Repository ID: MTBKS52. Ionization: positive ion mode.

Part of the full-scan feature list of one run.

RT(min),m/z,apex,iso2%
7.74,452.228,1.1e1,-
7.74,223.983,6.1e0,-
7.75,268.082,3.0e1,-
7.75,239.067,2.5e1,-
7.75,156.963,7.1e0,-
7.75,113.015,7.1e0,-
7.77,236.937,9.1e0,-
7.78,111.983,2.5e1,-
7.78,169.981,2.0e1,-
7.80,102.015,1.7e1,-
7.80,126.958,5.5e0,-
7.80,143.966,1.1e1,-
7.80,142.966,8.1e0,-
7.81,130.009,2.1e1,-
7.81,117.956,1.0e1,-
7.82,110.021,2.1e1,-
7.82,100.509,2.0e1,-
7.82,114.971,9.1e0,-
7.83,112.015,4.3e1,-
7.83,110.016,3.0e1,-
7.84,115.969,2.1e1,-
7.84,139.027,6.1e0,-
7.85,241.882,2.3e1,-
7.85,111.523,1.3e1,-
7.85,159.968,1.3e1,-
7.85,142.972,1.1e1,-
7.86,139.988,1.9e1,-
7.86,143.960,1.4e1,-
7.87,184.982,1.1e1,-
7.88,158.002,3.6e1,-
7.88,171.996,1.8e1,-
7.88,112.519,7.1e0,-
7.91,154.991,2.8e1,-
7.91,169.975,2.0e1,-
7.91,165.986,7.1e0,-
7.91,115.963,2.5e1,-
7.91,111.986,2.2e1,-
7.94,115.966,1.9e1,-
7.94,680.266,1.3e1,-
7.94,159.963,1.3e1,-
7.94,100.017,6.2e0,-
7.94,608.290,6.1e0,-
7.96,639.237,4.4e1,-
7.96,531.294,3.5e1,-
7.96,602.344,9.1e0,-
7.96,142.963,6.5e0,-
7.97,102.015,1.5e1,-
7.97,301.249,4.7e1,-
7.97,607.294,2.4e1,-
7.98,241.888,1.7e1,-
7.98,140.996,1.0e1,-
7.98,127.977,7.4e0,-
7.99,117.953,9.2e0,-
8.00,110.017,3.0e1,-
8.00,113.016,9.1e0,-
8.00,547.279,5.8e0,-
8.01,143.038,7.6e0,-
8.02,283.243,2.1e1,-
8.02,143.961,1.2e1,-
8.02,301.254,3.8e1,-
8.02,111.982,3.5e1,-
8.02,102.086,8.1e0,-
8.04,112.962,2.0e1,-
8.04,111.521,1.3e1,-
8.04,208.950,6.1e0,-
8.05,112.519,8.8e0,-
8.05,126.957,8.5e0,-
8.06,139.989,1.8e1,-
8.08,171.996,1.9e1,-
8.08,303.884,1.2e1,-
8.08,154.988,2.1e1,-
8.09,145.930,2.2e1,-
8.09,169.982,1.8e1,-
8.09,130.008,1.7e1,-
8.09,156.967,1.2e1,-
8.10,115.967,2.4e1,-
8.12,154.993,2.0e1,-
8.12,241.884,1.4e1,-
8.12,102.091,6.8e0,-
8.14,140.969,1.0e1,-
8.15,111.987,1.7e1,-
8.15,145.933,1.5e1,-
8.15,201.003,1.0e1,-
8.15,149.951,7.1e0,-
8.17,156.971,1.1e1,-
8.18,159.967,1.9e1,-
8.19,100.510,2.0e1,-
8.19,303.887,1.4e1,-
8.19,113.017,9.1e0,-
8.19,127.969,6.1e0,-
8.20,102.011,1.3e1,-
8.23,169.977,1.9e1,-
8.24,143.960,1.8e1,-
8.24,100.507,2.5e1,-
8.25,110.019,2.7e1,-
8.25,171.994,1.7e1,-
8.27,142.961,6.5e0,-
8.28,229.200,8.1e0,-
8.29,154.996,2.0e1,-
8.29,130.007,1.6e1,-
8.29,156.971,1.4e1,-
8.29,114.971,1.1e1,-
8.30,186.958,5.0e1,-
8.30,159.970,2.3e1,-
8.30,100.509,1.9e1,-
8.30,113.014,1.1e1,-
8.30,129.955,5.9e0,-
8.31,111.519,1.6e1,-
8.31,126.953,9.1e0,-
8.35,149.955,1.0e1,-
8.35,113.019,9.9e0,-
8.35,171.994,1.6e1,-
8.36,211.171,1.3e1,-
8.37,169.981,2.2e1,-
8.39,110.518,6.1e0,-
8.40,258.890,1.2e1,-
8.41,182.981,1.7e1,-
8.41,303.884,1.0e1,-
8.41,117.931,8.1e0,-
8.42,139.027,8.1e0,-
8.42,116.974,6.1e0,-
8.43,113.011,8.1e0,-
8.43,165.977,7.1e0,-
8.45,159.965,1.4e1,-
8.46,111.520,1.6e1,-
8.47,112.962,2.3e1,-
8.49,113.020,8.1e0,-
8.49,236.947,7.4e0,-
8.49,147.976,6.1e0,-
8.51,169.985,1.7e1,-
8.51,184.989,1.4e1,-
8.52,184.982,2.1e1,-
8.52,176.966,8.2e0,-
8.53,171.992,1.6e1,-
8.54,241.884,2.1e1,-
8.54,102.092,6.1e0,-
8.56,158.001,2.5e1,-
8.56,143.964,1.4e1,-
8.57,117.954,1.1e1,-
8.57,111.984,3.1e1,-
8.57,139.988,2.4e1,-
8.57,110.516,7.1e0,-
8.59,102.013,2.0e1,-
8.59,159.967,1.3e1,-
8.59,140.996,9.3e0,-
8.60,143.959,1.7e1,-
8.62,111.516,1.4e1,-
8.62,102.089,6.4e0,-
8.63,130.007,2.2e1,-
8.63,149.953,8.1e0,-
8.64,112.952,1.0e1,-
8.65,156.967,1.1e1,-
8.66,154.990,1.9e1,-
8.67,126.963,9.3e0,-
8.68,102.015,1.4e1,-
8.69,100.507,2.3e1,-
8.69,241.884,2.0e1,-
8.70,159.966,1.6e1,-
8.70,184.992,1.5e1,-
8.70,112.520,1.0e1,-
8.70,303.897,7.1e0,-
8.71,154.994,1.8e1,-
8.71,113.012,6.2e0,-
8.72,117.954,1.2e1,-
8.76,171.995,1.8e1,-
8.76,184.988,1.2e1,-
8.76,140.995,6.7e0,-
8.77,139.990,2.1e1,-
8.77,165.992,7.1e0,-
8.78,130.010,2.2e1,-
8.79,111.518,1.3e1,-
8.79,159.972,1.3e1,-
8.79,156.969,1.0e1,-
8.79,115.964,2.4e1,-
8.80,169.984,1.7e1,-
8.82,140.990,7.1e0,-
8.82,110.520,6.1e0,-
8.84,111.521,1.6e1,-
8.84,126.949,7.1e0,-
8.85,111.984,2.5e1,-
8.85,101.069,7.1e0,-
8.85,137.995,6.6e0,-
8.86,138.975,9.7e0,-
8.88,131.967,8.4e0,-
8.90,115.968,2.0e1,-
8.90,100.011,6.0e0,-
8.91,153.979,6.1e0,-
8.92,158.004,3.8e1,-
8.93,165.985,8.2e0,-
8.94,110.017,2.9e1,-
8.96,115.964,1.9e1,-
8.96,159.981,8.1e0,-
8.96,171.990,8.5e0,-
8.97,114.970,1.4e1,-
8.98,275.208,8.1e0,-
9.00,141.959,4.7e1,-
9.01,124.960,6.1e0,-
9.02,143.960,2.1e1,-
9.03,410.172,1.7e1,-
9.03,112.955,1.4e1,-
